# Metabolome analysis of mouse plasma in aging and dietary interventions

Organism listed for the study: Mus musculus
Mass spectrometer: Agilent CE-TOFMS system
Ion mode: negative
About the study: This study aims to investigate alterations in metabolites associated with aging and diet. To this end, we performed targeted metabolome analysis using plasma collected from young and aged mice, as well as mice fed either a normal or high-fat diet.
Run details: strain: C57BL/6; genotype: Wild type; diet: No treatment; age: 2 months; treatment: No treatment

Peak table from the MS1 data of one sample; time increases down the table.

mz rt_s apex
60.500 1340 3.8e3
121.284 1340 2.1e3
118.957 1340 1.6e3
120.172 1340 7.2e3
61.276 1340 2.2e3
61.308 1340 2.0e3
106.025 1340 1.7e3
59.895 1342 8.1e3
60.446 1342 4.5e3
121.611 1342 1.6e3
121.675 1342 1.4e3
94.995 1342 1.4e3
61.892 1342 1.4e3
120.242 1343 5.4e3
60.668 1343 3.4e3
120.836 1344 2.7e3
682.023 1344 1.8e3
61.925 1344 1.3e3
60.573 1344 3.8e3
120.971 1346 2.3e3
72.997 1346 1.4e3
120.549 1346 3.5e3
118.185 1346 2.0e3
121.406 1346 1.8e3
118.545 1346 1.7e3
60.184 1348 6.7e3
94.991 1348 1.5e3
89.027 1348 1.4e3
60.763 1348 2.9e3
62.024 1348 2.4e3
123.993 1349 2.0e3
59.936 1350 7.6e3
58.448 1350 1.3e3
120.172 1350 7.0e3
60.202 1351 6.3e3
61.755 1351 1.6e3
60.487 1352 4.1e3
118.400 1352 1.8e3
61.500 1352 1.7e3
60.591 1353 3.5e3
